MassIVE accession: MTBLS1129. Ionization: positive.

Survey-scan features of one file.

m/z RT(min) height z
126.990 3.73 5.5e3 -
595.345 3.73 3.6e3 -
256.958 3.73 3.2e3 -
236.070 3.73 3.1e3 -
218.151 3.74 6.9e3 -
273.951 3.74 4.8e3 -
282.198 3.74 3.3e3 -
236.999 3.74 6.1e3 -
257.979 3.74 4.7e3 -
255.010 3.74 4.1e3 -
273.955 3.75 4.8e3 -
780.547 3.75 3.3e3 -
278.024 3.75 3.1e3 -
272.933 3.76 9.6e3 -
318.204 3.76 3.5e3 -
768.731 3.77 3.7e3 -
914.695 3.77 1.4e4 -
913.693 3.77 1.2e4 -
768.242 3.77 9.3e3 3
768.073 3.77 8.6e3 3
921.685 3.77 7.6e3 -
762.578 3.77 6.8e3 -
921.880 3.77 6.4e3 -
90.526 3.77 4.3e3 -
658.778 3.77 4.1e3 -
946.703 3.77 4.0e3 -
767.900 3.77 3.5e3 -
761.584 3.78 1.4e4 -
921.488 3.78 5.2e3 -
922.083 3.78 4.8e3 -
218.977 3.78 4.0e3 -
765.571 3.78 3.6e3 3
788.922 3.78 3.5e3 2
765.409 3.78 3.4e3 3
653.211 3.78 3.3e3 -
658.494 3.78 3.1e3 -
218.974 3.78 4.4e3 -
282.907 3.78 3.9e3 -
385.145 3.79 1.1e4 1
279.092 3.79 8.1e3 -
732.550 3.80 4.1e3 -
819.058 3.80 4.4e3 -
440.260 3.81 3.8e3 -
204.174 3.82 5.3e3 -
844.047 3.82 3.7e3 -
844.255 3.82 5.4e3 -
273.951 3.82 4.2e3 -
844.453 3.82 3.9e3 -
129.979 3.83 4.7e3 -
844.443 3.83 4.5e3 -
315.179 3.83 5.0e3 -
759.568 3.84 6.4e3 -
237.002 3.85 5.9e3 -
785.040 3.85 4.9e3 3
787.587 3.85 3.4e3 -
273.955 3.85 4.6e3 -
272.933 3.86 9.2e3 -
389.247 3.86 3.7e3 -
273.951 3.86 4.3e3 -
754.514 3.86 3.2e3 -
236.999 3.87 5.7e3 -
353.232 3.87 5.5e3 -
648.847 3.87 4.8e3 3
278.027 3.87 3.5e3 -
393.224 3.87 3.3e3 -
778.416 3.87 3.1e3 -
126.992 3.87 5.3e3 -
282.903 3.87 3.9e3 -
732.551 3.87 3.5e3 1
732.558 3.88 4.3e3 -
782.562 3.88 4.5e3 -
478.326 3.88 3.2e3 -
784.580 3.89 6.1e3 -
398.762 3.89 6.1e3 -
758.567 3.89 1.4e4 -
786.595 3.90 5.0e3 -
780.550 3.90 3.7e3 -
255.945 3.91 1.3e4 -
278.024 3.91 3.2e3 -
126.990 3.93 5.0e3 -
760.578 3.93 7.3e3 -
679.855 3.94 4.4e3 3
680.028 3.94 4.1e3 -
785.587 3.95 4.3e3 -
218.977 3.96 4.0e3 -
761.586 3.97 3.7e3 -
238.178 3.97 3.8e3 -
279.092 3.99 8.3e3 -
282.903 3.99 3.5e3 -
177.952 3.99 5.1e3 -
273.951 3.99 3.9e3 -
956.648 4.00 3.3e3 -
837.059 4.00 3.0e3 -
956.361 4.00 3.1e3 -
316.054 4.01 1.4e4 -
318.879 4.01 1.2e4 -
188.918 4.01 1.1e4 -
280.095 4.01 8.2e3 -
272.936 4.02 8.6e3 -
784.573 4.02 6.4e3 -
256.958 4.02 3.1e3 -
218.974 4.03 3.8e3 -
282.907 4.03 3.5e3 -
784.585 4.04 4.5e3 -
236.999 4.05 5.4e3 -
257.979 4.05 4.1e3 -
785.581 4.06 3.1e3 -
810.594 4.06 3.2e3 -
219.899 4.07 3.6e3 -
846.947 4.07 7.1e3 3
126.991 4.07 4.7e3 -
846.778 4.08 6.5e3 3
273.955 4.08 4.0e3 -
255.013 4.09 3.5e3 -
782.559 4.09 3.5e3 -
232.927 4.10 7.0e3 -
236.999 4.10 5.2e3 -
830.251 4.10 4.0e3 -
279.092 4.11 9.1e3 -
296.117 4.13 9.9e3 -
282.907 4.13 3.1e3 -
299.110 4.13 8.2e3 -
366.138 4.13 3.2e3 -
255.010 4.15 3.3e3 -
218.977 4.17 3.6e3 -
232.930 4.17 7.5e3 -
375.234 4.17 6.3e3 -
272.936 4.19 8.8e3 -
144.982 4.19 3.2e3 -
213.146 4.20 5.5e3 -
126.995 4.20 5.2e3 -
177.955 4.20 5.0e3 -
279.092 4.21 9.0e3 -
357.137 4.21 4.8e3 -
471.184 4.21 1.7e4 1
218.151 4.21 6.2e3 -
261.110 4.23 8.0e3 -
226.182 4.23 7.8e3 -
266.174 4.23 6.1e3 -
676.336 4.23 3.8e3 -
126.991 4.23 5.0e3 -
237.002 4.24 5.6e3 -
307.182 4.24 4.0e3 -
232.927 4.25 7.0e3 -
257.975 4.25 3.7e3 -
758.559 4.26 4.2e3 -
232.930 4.27 7.0e3 -
290.075 4.28 1.0e4 -
218.151 4.28 6.0e3 -
292.073 4.28 4.4e3 -
759.566 4.28 3.0e3 -
202.217 4.29 9.1e3 -
255.010 4.29 3.3e3 -
256.954 4.29 3.3e3 -
177.953 4.30 5.6e3 -
144.981 4.31 3.6e3 -
758.564 4.31 4.9e3 -
163.076 4.32 3.4e3 -
278.027 4.32 3.2e3 -
90.527 4.33 3.7e3 -
256.958 4.33 3.6e3 -
301.072 4.33 3.2e3 -
262.239 4.34 1.3e4 -
232.927 4.34 7.3e3 -
627.536 4.35 4.0e3 -
256.954 4.35 3.6e3 -
255.013 4.36 3.2e3 -
112.006 4.36 3.1e3 -
272.936 4.37 9.1e3 -
257.979 4.37 3.8e3 -
218.977 4.37 3.9e3 -
232.207 4.37 3.4e3 -
226.218 4.39 3.7e3 -
245.135 4.39 5.9e3 -
163.076 4.39 4.0e3 -
90.508 4.39 3.8e3 -
323.083 4.39 3.5e3 -
279.096 4.40 9.0e3 -
246.151 4.40 1.7e4 1
273.955 4.40 3.6e3 -
216.098 4.41 5.9e3 -
282.907 4.41 3.9e3 -
218.974 4.43 3.6e3 -
272.933 4.43 8.8e3 -
210.185 4.43 4.5e3 -
218.977 4.46 4.0e3 -
255.010 4.47 3.3e3 -
760.585 4.47 3.1e3 -
90.527 4.47 3.9e3 -
272.936 4.49 8.7e3 -
603.534 4.50 3.2e3 -
627.531 4.50 4.9e3 -
192.138 4.51 3.2e3 -
188.920 4.51 1.4e4 -
316.055 4.51 1.3e4 -
318.877 4.51 1.3e4 -
231.907 4.51 9.3e3 -
100.111 4.51 5.6e3 -
273.955 4.51 4.5e3 -
216.951 4.51 3.5e3 -
126.102 4.52 5.1e3 -
273.951 4.52 4.1e3 -
301.077 4.52 3.6e3 -
353.142 4.52 3.4e3 -
104.009 4.53 4.0e3 -
181.123 4.54 4.5e3 -
218.977 4.54 3.7e3 -
282.903 4.55 3.9e3 -
557.218 4.56 6.6e3 1
255.010 4.57 3.2e3 -
272.936 4.57 9.3e3 -
218.151 4.57 6.8e3 -
237.002 4.59 6.0e3 -
126.991 4.59 5.9e3 -
627.533 4.59 4.6e3 -
273.951 4.59 3.8e3 -
255.013 4.59 3.3e3 -
603.531 4.59 3.1e3 1
147.035 4.59 4.4e3 -
257.975 4.59 3.9e3 -
278.024 4.59 3.2e3 -
241.979 4.59 3.1e3 -
287.173 4.60 9.9e3 1
265.190 4.60 3.2e3 -
758.564 4.60 4.1e3 -
229.139 4.61 3.4e3 -
344.878 4.61 3.1e3 -
282.907 4.61 3.7e3 -
316.250 4.62 3.7e3 -
249.918 4.62 3.0e3 -
367.137 4.62 7.2e3 1
225.911 4.62 3.4e3 -
104.009 4.63 3.8e3 -
82.014 4.64 7.3e3 -
257.979 4.65 3.8e3 -
229.142 4.65 3.8e3 -
301.076 4.66 5.0e3 -
219.899 4.68 4.4e3 -
126.995 4.69 5.7e3 -
218.977 4.69 3.9e3 -
271.188 4.70 1.3e4 -
282.903 4.70 4.1e3 -
223.063 4.72 3.6e3 -
56.967 4.72 3.4e3 -
226.212 4.72 3.3e3 -
257.975 4.73 4.0e3 -
583.254 4.73 3.6e3 -
255.013 4.73 3.4e3 -
308.123 4.73 3.1e3 -
282.903 4.74 4.1e3 -
167.549 4.75 5.0e3 -
147.036 4.75 4.8e3 -
156.041 4.76 1.1e4 -
218.151 4.76 6.6e3 -
278.027 4.76 4.0e3 -
255.010 4.77 3.6e3 -
147.039 4.77 5.2e3 -
261.110 4.77 3.6e3 -
359.290 4.78 5.0e3 -
176.555 4.78 4.3e3 -
206.191 4.78 3.6e3 -
282.907 4.78 3.9e3 -
236.999 4.79 5.7e3 -
260.169 4.79 4.4e3 -
272.936 4.79 1.0e4 -
256.954 4.79 3.7e3 -
218.974 4.80 3.9e3 -
760.577 4.80 3.4e3 -
605.547 4.80 4.4e3 -
229.139 4.82 3.9e3 -
158.962 4.83 1.2e4 -
225.914 4.83 3.3e3 -
237.002 4.85 5.7e3 -
255.013 4.85 3.3e3 -
309.132 4.86 4.8e3 -
255.157 4.86 4.6e3 -
365.278 4.86 4.0e3 -
240.232 4.86 3.6e3 -
282.903 4.87 3.9e3 -
218.151 4.87 6.5e3 -
273.951 4.87 3.9e3 -
627.537 4.88 4.3e3 -
282.907 4.89 4.2e3 -
350.136 4.89 3.9e3 -
257.975 4.89 3.8e3 -
218.977 4.89 3.5e3 -
171.139 4.90 3.6e3 -
208.944 4.90 7.3e3 -
273.955 4.90 3.6e3 -
491.235 4.92 3.7e3 -
288.287 4.92 4.3e3 -
758.559 4.93 3.4e3 1
239.966 4.94 9.9e3 -
344.218 4.96 7.4e3 1
123.040 4.97 1.5e4 -
125.084 4.97 3.0e3 -
245.077 4.98 6.9e3 -
288.291 4.98 6.3e3 -
385.302 4.98 5.5e3 -
236.999 4.99 5.7e3 -
385.308 4.99 5.7e3 -
273.951 4.99 3.5e3 -
257.979 4.99 3.4e3 -
605.548 5.00 4.9e3 -
257.975 5.01 3.5e3 -
288.253 5.01 3.2e3 -
241.980 5.01 2.0e4 -
188.920 5.01 1.6e4 -
318.877 5.01 1.5e4 -
316.053 5.01 1.3e4 -
231.907 5.01 9.5e3 -
273.955 5.01 6.8e3 -
259.990 5.01 5.7e3 -
229.142 5.01 4.7e3 -
77.038 5.01 4.4e3 -
272.257 5.02 9.4e3 1
254.249 5.02 6.4e3 -
255.945 5.03 1.5e4 -
260.238 5.03 3.7e3 -
255.013 5.03 3.3e3 -
758.566 5.04 3.7e3 -
257.979 5.05 3.4e3 -
200.237 5.06 1.0e4 1
125.089 5.06 3.3e3 -
274.276 5.06 3.1e3 -
605.547 5.07 4.6e3 -
229.139 5.07 4.0e3 -
282.907 5.08 4.4e3 -
465.347 5.08 3.2e3 -
443.235 5.09 3.7e3 -
126.994 5.09 5.2e3 -
286.141 5.10 3.7e3 -
255.010 5.10 3.1e3 -
491.230 5.11 6.6e3 1
318.103 5.11 5.6e3 -
215.158 5.11 1.3e4 -
318.107 5.11 6.3e3 -
535.201 5.11 4.6e3 1
229.142 5.12 4.2e3 -
254.246 5.13 3.8e3 -
218.151 5.14 5.9e3 -
254.249 5.14 5.3e3 -
217.104 5.14 3.1e3 -
214.251 5.15 7.2e3 1
348.988 5.16 7.6e3 -
329.005 5.16 3.4e3 -
255.013 5.16 3.2e3 -
350.988 5.17 7.4e3 -
237.002 5.17 5.3e3 -
251.000 5.17 3.8e3 -
327.009 5.17 3.8e3 -
272.936 5.18 8.8e3 -
273.951 5.18 3.3e3 -
255.945 5.19 1.4e4 -
419.242 5.19 7.4e3 1
256.299 5.19 7.3e3 -
228.267 5.21 5.9e3 -
147.035 5.21 4.9e3 -
218.974 5.21 3.2e3 -
239.966 5.21 9.4e3 -
218.151 5.21 5.7e3 -
229.142 5.21 3.8e3 -
344.277 5.23 7.0e3 1
257.975 5.24 3.4e3 -
218.977 5.26 3.4e3 -
255.010 5.26 3.2e3 -
272.936 5.27 8.9e3 -
167.549 5.27 4.5e3 -
238.216 5.27 5.9e3 -
238.219 5.28 5.4e3 -
151.033 5.28 5.1e3 -
229.139 5.29 4.0e3 -
344.870 5.29 3.1e3 -
237.002 5.31 5.2e3 -
218.154 5.32 5.7e3 -
280.263 5.32 1.0e4 -
174.128 5.32 7.3e3 1
219.896 5.33 3.5e3 -
324.236 5.33 7.5e3 1
369.309 5.33 4.1e3 -
209.190 5.34 4.1e3 1
256.954 5.34 4.0e3 -
218.151 5.35 5.5e3 -
225.911 5.35 4.1e3 -
239.966 5.36 9.7e3 -
169.045 5.38 3.3e3 -
272.933 5.38 8.6e3 -
144.982 5.38 5.5e3 -
147.039 5.39 4.1e3 -
760.574 5.39 3.8e3 -
282.903 5.40 4.4e3 -
603.532 5.41 4.4e3 -
453.165 5.41 6.8e3 1
514.312 5.41 3.2e3 1
415.210 5.42 7.2e3 -
125.086 5.42 3.6e3 -
229.142 5.42 4.2e3 -
346.199 5.44 1.9e4 1
790.552 5.44 3.2e3 -
256.958 5.44 3.7e3 -
